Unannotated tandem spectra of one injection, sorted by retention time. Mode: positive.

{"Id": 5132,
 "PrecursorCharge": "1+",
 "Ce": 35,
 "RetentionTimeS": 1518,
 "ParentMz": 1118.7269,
 "x": [483.203, 511.203, 520.410, 527.439, 589.397, 779.235, 794.705, 938.486, 956.481, 986.972, 1027.533, 1035.597, 1086.772],
 "intensity": [10000, 4463, 6523, 6025, 2847, 2128, 3694, 7661, 2443, 9600, 5171, 6729, 1970]}

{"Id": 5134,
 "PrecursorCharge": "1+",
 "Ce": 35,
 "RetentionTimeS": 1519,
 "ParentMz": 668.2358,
 "x": [330.163, 339.118, 506.067],
 "intensity": [10000, 454, 394]}

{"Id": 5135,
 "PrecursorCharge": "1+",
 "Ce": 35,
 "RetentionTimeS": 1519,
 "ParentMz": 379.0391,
 "x": [309.953, 310.946],
 "intensity": [3044, 10000]}

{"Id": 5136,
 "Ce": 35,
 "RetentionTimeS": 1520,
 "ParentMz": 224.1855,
 "x": [154.119, 178.073, 182.911, 188.959, 193.100, 195.954, 197.008, 207.092, 208.075],
 "intensity": [298, 391, 648, 398, 272, 347, 438, 10000, 1593]}

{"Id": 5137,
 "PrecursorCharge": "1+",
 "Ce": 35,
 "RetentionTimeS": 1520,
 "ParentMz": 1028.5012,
 "x": [285.263, 295.283, 304.917, 339.140, 363.250, 381.275, 387.374, 392.286, 399.259, 405.255, 410.316, 417.297, 435.291, 452.129, 554.363, 572.382, 579.172, 597.017, 691.520, 719.107, 734.202, 802.485, 850.278, 866.402, 894.466, 896.094, 955.943, 982.423, 1010.218],
 "intensity": [232, 1013, 399, 504, 477, 212, 540, 3379, 601, 626, 10000, 1591, 6553, 241, 442, 4958, 551, 340, 402, 858, 1183, 331, 465, 569, 577, 1658, 257, 244, 243]}

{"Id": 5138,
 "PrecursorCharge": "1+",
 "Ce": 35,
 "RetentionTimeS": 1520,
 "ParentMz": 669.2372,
 "x": [330.161, 331.218, 339.088, 383.148, 506.093, 507.047, 574.306, 651.287],
 "intensity": [8516, 10000, 535, 227, 475, 632, 210, 306]}

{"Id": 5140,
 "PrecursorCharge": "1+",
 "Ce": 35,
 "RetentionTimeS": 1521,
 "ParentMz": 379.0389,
 "x": [309.986, 310.985],
 "intensity": [3240, 10000]}

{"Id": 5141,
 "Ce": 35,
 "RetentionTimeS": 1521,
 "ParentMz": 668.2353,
 "x": [330.170, 339.005, 506.102, 607.449, 650.227],
 "intensity": [10000, 636, 593, 318, 255]}

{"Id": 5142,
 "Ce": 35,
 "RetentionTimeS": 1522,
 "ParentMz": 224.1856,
 "x": [160.061, 182.978, 195.887, 197.021, 198.925, 207.125, 208.128],
 "intensity": [397, 361, 279, 668, 297, 10000, 963]}

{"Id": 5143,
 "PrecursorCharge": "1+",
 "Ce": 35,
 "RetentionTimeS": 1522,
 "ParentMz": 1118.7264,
 "x": [329.061, 485.369, 678.414, 716.382, 784.433, 787.041, 800.484, 837.032, 924.504, 947.529, 987.015, 989.459, 1058.480, 1074.461, 1100.819],
 "intensity": [1394, 1426, 4990, 2886, 7290, 1133, 2125, 3784, 4482, 1361, 3904, 1555, 1140, 1521, 10000]}

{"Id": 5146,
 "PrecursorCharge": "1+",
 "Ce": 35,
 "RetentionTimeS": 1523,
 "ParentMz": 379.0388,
 "x": [310.031, 310.987],
 "intensity": [3157, 10000]}

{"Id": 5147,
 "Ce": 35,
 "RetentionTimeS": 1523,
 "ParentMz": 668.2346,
 "x": [330.251, 338.839, 475.211, 506.203, 607.544, 608.446, 632.168, 650.097],
 "intensity": [10000, 536, 387, 941, 271, 277, 226, 424]}

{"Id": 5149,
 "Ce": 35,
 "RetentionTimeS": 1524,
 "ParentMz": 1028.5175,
 "x": [293.004, 303.353, 311.310, 325.056, 327.312, 333.169, 339.260, 363.314, 381.426, 384.071, 392.315, 399.353, 410.291, 417.251, 429.375, 435.262, 446.374, 525.646, 572.344, 680.099, 734.539, 866.446, 868.608, 875.217, 896.463, 966.108, 971.650, 992.390, 996.468, 1002.281, 1006.817, 1013.231],
 "intensity": [345, 214, 436, 584, 373, 362, 546, 698, 536, 447, 1394, 1302, 10000, 2352, 258, 5840, 233, 457, 2341, 396, 269, 785, 306, 283, 362, 267, 444, 290, 516, 202, 258, 797]}

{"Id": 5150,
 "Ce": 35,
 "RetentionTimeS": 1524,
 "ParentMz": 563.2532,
 "x": [231.144, 232.162, 288.150, 359.224, 434.150, 488.333, 533.653, 545.327, 549.391],
 "intensity": [669, 736, 10000, 411, 8589, 435, 209, 236, 311]}

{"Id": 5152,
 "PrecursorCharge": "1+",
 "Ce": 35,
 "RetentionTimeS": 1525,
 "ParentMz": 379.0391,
 "x": [310.008, 310.987],
 "intensity": [3142, 10000]}

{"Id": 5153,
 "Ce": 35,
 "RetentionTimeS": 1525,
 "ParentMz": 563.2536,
 "x": [231.116, 232.175, 256.279, 288.134, 359.254, 434.157, 488.195, 533.571, 534.421, 545.148],
 "intensity": [634, 659, 680, 10000, 565, 8320, 706, 327, 204, 246]}

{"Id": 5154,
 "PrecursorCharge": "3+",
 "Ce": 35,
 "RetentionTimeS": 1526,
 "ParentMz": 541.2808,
 "x": [491.300, 497.989, 509.848, 525.482, 680.057, 736.524, 737.418],
 "intensity": [1313, 369, 860, 560, 324, 10000, 371]}

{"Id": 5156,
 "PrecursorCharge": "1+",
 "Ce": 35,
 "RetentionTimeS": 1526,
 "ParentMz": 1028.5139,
 "x": [291.007, 294.986, 311.366, 325.131, 329.385, 345.263, 369.328, 371.341, 374.153, 387.140, 392.448, 399.381, 410.349, 416.688, 417.381, 423.263, 435.338, 452.012, 489.347, 536.646, 572.329, 579.195, 596.855, 650.360, 704.223, 717.784, 734.319, 761.873, 765.434, 837.512, 842.262, 880.788, 896.536, 897.843, 993.629, 1011.817],
 "intensity": [216, 346, 361, 704, 357, 1084, 609, 232, 674, 561, 2383, 1176, 10000, 807, 1230, 220, 6562, 1100, 448, 346, 2090, 322, 549, 394, 757, 445, 801, 968, 526, 376, 706, 298, 1725, 585, 452, 235]}

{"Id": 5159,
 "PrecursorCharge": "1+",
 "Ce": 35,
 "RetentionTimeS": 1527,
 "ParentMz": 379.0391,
 "x": [310.016, 310.997],
 "intensity": [2971, 10000]}

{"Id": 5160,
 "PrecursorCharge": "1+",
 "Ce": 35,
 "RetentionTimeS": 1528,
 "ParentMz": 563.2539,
 "x": [231.140, 232.211, 256.221, 288.115, 359.225, 434.151, 488.211, 533.569, 534.466, 545.301],
 "intensity": [646, 570, 789, 10000, 595, 9062, 478, 455, 457, 311]}

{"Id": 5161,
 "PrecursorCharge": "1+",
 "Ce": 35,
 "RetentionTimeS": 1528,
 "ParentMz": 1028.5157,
 "x": [301.052, 312.299, 325.143, 351.329, 355.136, 359.414, 363.271, 381.364, 386.930, 392.064, 399.468, 400.407, 404.880, 407.001, 410.295, 435.308, 513.221, 524.442, 536.147, 554.147, 567.042, 572.442, 579.324, 631.298, 705.181, 723.200, 734.522, 866.415, 891.002, 1010.126],
 "intensity": [433, 548, 202, 799, 251, 1201, 1687, 648, 500, 2600, 1560, 213, 845, 499, 6196, 10000, 273, 706, 246, 793, 373, 1458, 1061, 504, 228, 235, 675, 345, 267, 241]}

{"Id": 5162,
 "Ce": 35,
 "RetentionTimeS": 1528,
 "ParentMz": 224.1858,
 "x": [178.112, 182.946, 196.937, 207.022, 208.025],
 "intensity": [238, 2233, 222, 10000, 2041]}

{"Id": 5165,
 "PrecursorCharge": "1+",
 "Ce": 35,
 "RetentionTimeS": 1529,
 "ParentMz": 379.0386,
 "x": [310.007, 310.967],
 "intensity": [3083, 10000]}

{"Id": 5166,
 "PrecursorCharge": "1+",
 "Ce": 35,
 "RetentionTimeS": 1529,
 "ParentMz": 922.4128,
 "x": [451.126, 459.430, 477.067, 520.344, 566.915, 579.301, 598.809, 677.981, 760.100, 790.088, 793.281, 816.316, 830.911, 850.367, 862.171, 879.460, 904.215],
 "intensity": [404, 1881, 689, 460, 1140, 1202, 1044, 4893, 639, 10000, 938, 3496, 1643, 1964, 607, 1913, 5615]}

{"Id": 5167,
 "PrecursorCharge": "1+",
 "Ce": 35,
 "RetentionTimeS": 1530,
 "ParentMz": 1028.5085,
 "x": [295.142, 324.909, 327.381, 335.035, 361.255, 363.185, 374.281, 381.664, 386.968, 387.731, 392.355, 399.124, 405.338, 409.925, 416.740, 417.396, 419.174, 435.274, 501.351, 561.104, 572.367, 579.401, 582.396, 734.819, 791.427, 802.323, 851.246, 866.557, 896.378, 940.627, 1012.988],
 "intensity": [211, 2053, 1453, 296, 498, 1984, 245, 636, 703, 638, 2993, 1709, 1953, 3496, 1643, 1377, 1037, 10000, 444, 648, 9268, 840, 925, 920, 365, 325, 728, 833, 424, 475, 935]}

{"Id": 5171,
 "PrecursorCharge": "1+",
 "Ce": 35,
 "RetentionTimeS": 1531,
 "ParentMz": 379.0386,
 "x": [310.009, 310.976],
 "intensity": [3164, 10000]}

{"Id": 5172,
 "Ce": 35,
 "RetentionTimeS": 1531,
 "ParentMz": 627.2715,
 "x": [195.940, 206.128, 303.224, 311.276, 314.342, 320.337, 365.281, 411.491, 413.369, 415.311, 417.091, 445.175, 447.821, 448.465, 451.092, 464.040, 465.194, 466.157, 473.934, 481.147, 486.259, 489.926, 501.091, 502.381, 507.554, 537.295, 545.700, 568.065, 586.072, 591.330, 595.322, 596.769, 608.733, 609.417, 610.367, 612.333],
 "intensity": [432, 342, 484, 534, 6870, 507, 431, 732, 2024, 2366, 917, 543, 5742, 397, 965, 3049, 891, 525, 906, 739, 564, 660, 432, 458, 431, 1069, 609, 424, 721, 2445, 882, 529, 6206, 10000, 1067, 1293]}

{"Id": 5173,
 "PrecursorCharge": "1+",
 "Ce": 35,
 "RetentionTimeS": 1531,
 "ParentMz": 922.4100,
 "x": [442.378, 566.998, 638.249, 665.569, 677.922, 688.802, 696.347, 723.654, 726.172, 746.434, 769.922, 789.902, 790.728, 829.684, 840.893, 855.627, 865.306, 904.512],
 "intensity": [2384, 5186, 1318, 10000, 5415, 5386, 1318, 3625, 4600, 6196, 5635, 5190, 1868, 3281, 9595, 8843, 3469, 5942]}

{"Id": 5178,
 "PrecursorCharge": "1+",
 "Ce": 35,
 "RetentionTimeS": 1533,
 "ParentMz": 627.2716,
 "x": [284.937, 308.206, 314.166, 379.208, 383.403, 386.359, 395.359, 396.338, 397.339, 413.216, 414.318, 415.484, 444.428, 448.100, 451.252, 462.192, 464.121, 465.992, 473.223, 474.248, 478.465, 479.224, 490.298, 508.007, 515.565, 560.312, 562.796, 583.227, 591.566, 593.817, 595.183, 599.419, 603.762, 608.173, 609.248, 610.224],
 "intensity": [1063, 430, 6216, 729, 484, 383, 912, 441, 529, 407, 1735, 1317, 673, 4316, 834, 1010, 1221, 597, 611, 1188, 926, 384, 375, 546, 507, 759, 948, 752, 839, 520, 1868, 663, 494, 1791, 10000, 1735]}

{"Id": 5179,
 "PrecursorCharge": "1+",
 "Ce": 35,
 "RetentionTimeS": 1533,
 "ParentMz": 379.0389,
 "x": [310.038, 310.962],
 "intensity": [3376, 10000]}

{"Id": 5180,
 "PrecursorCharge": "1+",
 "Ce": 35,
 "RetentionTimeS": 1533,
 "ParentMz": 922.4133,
 "x": [394.294, 438.995, 451.141, 454.215, 494.245, 567.184, 629.273, 651.329, 678.175, 703.071, 720.137, 738.729, 759.809, 770.155, 790.112, 791.297, 826.464, 832.648, 834.958, 875.944, 904.253],
 "intensity": [887, 801, 1069, 1354, 4053, 2668, 781, 1017, 7690, 1556, 3030, 498, 2898, 3911, 5225, 5005, 2559, 5171, 1775, 1620, 10000]}

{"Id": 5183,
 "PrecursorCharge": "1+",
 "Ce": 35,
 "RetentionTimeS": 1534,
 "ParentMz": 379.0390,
 "x": [310.027, 310.963],
 "intensity": [4128, 10000]}

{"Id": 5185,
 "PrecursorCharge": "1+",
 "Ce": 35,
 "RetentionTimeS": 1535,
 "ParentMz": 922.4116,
 "x": [455.355, 491.321, 554.111, 566.305, 577.005, 580.045, 591.840, 676.017, 678.028, 760.341, 770.106, 790.135, 885.886, 893.004, 903.946],
 "intensity": [1145, 1476, 732, 3274, 1382, 7310, 1289, 1270, 2391, 1925, 3896, 10000, 512, 920, 4116]}

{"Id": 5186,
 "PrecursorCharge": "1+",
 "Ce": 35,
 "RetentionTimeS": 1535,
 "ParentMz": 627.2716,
 "x": [177.218, 314.162, 328.224, 338.231, 345.334, 365.204, 366.386, 382.434, 404.311, 411.450, 414.393, 415.186, 417.362, 427.136, 429.153, 439.698, 448.233, 451.247, 463.777, 464.975, 474.311, 480.309, 490.144, 498.383, 502.514, 521.061, 549.510, 551.901, 589.693, 590.826, 591.519, 595.628, 596.352, 608.757, 609.397, 610.326],
 "intensity": [765, 4043, 450, 391, 833, 507, 661, 675, 396, 298, 1676, 1282, 291, 310, 321, 457, 1097, 662, 385, 414, 2188, 517, 782, 407, 2153, 299, 314, 515, 683, 386, 293, 473, 300, 657, 10000, 1229]}

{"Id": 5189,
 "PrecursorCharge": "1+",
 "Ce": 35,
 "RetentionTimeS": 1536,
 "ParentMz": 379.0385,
 "x": [309.972, 310.952],
 "intensity": [3123, 10000]}

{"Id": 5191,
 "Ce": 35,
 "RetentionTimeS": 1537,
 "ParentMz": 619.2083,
 "x": [179.078, 180.173, 288.188, 293.229, 295.059, 300.315, 308.189, 309.175, 324.934, 370.076, 375.777, 384.266, 407.250, 417.195, 453.135, 454.356, 456.758, 464.402, 470.181, 471.397, 472.316, 487.114, 489.194, 510.702, 528.440, 552.338, 560.632, 565.498, 572.900, 576.978, 586.270, 587.388, 590.210, 590.898, 601.166, 610.202],
 "intensity": [461, 452, 283, 437, 1926, 203, 10000, 2769, 675, 311, 270, 231, 431, 325, 611, 357, 1263, 311, 586, 2893, 1367, 473, 486, 240, 262, 682, 285, 249, 269, 353, 293, 587, 906, 565, 909, 296]}

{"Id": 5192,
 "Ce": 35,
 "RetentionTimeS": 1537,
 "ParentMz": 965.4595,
 "x": [546.584, 674.050, 771.258, 783.231, 785.494, 786.256, 795.917, 852.511, 887.549, 947.569],
 "intensity": [1476, 2769, 1462, 1848, 836, 2207, 8779, 4243, 10000, 9067]}

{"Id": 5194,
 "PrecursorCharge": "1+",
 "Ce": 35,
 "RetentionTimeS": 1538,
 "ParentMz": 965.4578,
 "x": [308.061, 380.119, 479.099, 502.240, 528.154, 552.370, 590.047, 592.342, 666.186, 726.112, 792.502, 793.634, 852.278, 871.200, 883.614, 937.835, 947.354, 947.968],
 "intensity": [1892, 3523, 2639, 2808, 3975, 2661, 1870, 2477, 1333, 2383, 8125, 592, 1643, 2842, 5557, 3345, 10000, 2712]}

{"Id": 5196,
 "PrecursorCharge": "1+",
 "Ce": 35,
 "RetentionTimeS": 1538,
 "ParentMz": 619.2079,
 "x": [179.140, 233.182, 295.123, 308.202, 309.181, 311.248, 324.950, 421.206, 453.265, 454.402, 471.318, 472.283, 486.743, 488.432, 489.093, 502.448, 558.386, 587.285, 592.261, 599.773, 600.423, 601.134, 610.896],
 "intensity": [819, 460, 1597, 10000, 1392, 602, 976, 209, 674, 238, 1587, 363, 403, 222, 340, 349, 777, 545, 302, 251, 510, 385, 209]}

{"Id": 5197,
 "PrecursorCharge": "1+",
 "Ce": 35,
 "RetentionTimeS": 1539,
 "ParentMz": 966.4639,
 "x": [444.804, 458.974, 539.896, 591.323, 619.172, 659.999, 666.980, 768.251, 790.600, 792.313, 794.964, 796.889, 809.226, 880.581, 891.126, 930.256, 933.826, 947.202, 948.403],
 "intensity": [1858, 1086, 2632, 2656, 3137, 2688, 792, 850, 1293, 2712, 5728, 1958, 4741, 976, 2457, 10000, 3792, 1416, 5874]}

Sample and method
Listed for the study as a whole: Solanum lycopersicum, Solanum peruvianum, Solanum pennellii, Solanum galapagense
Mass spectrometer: LTQ-FT (Thermo Fisher Scientific)
Sample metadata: organism: Solanum peruvianum; cultivar: LA3858; tissue: fruit
Title: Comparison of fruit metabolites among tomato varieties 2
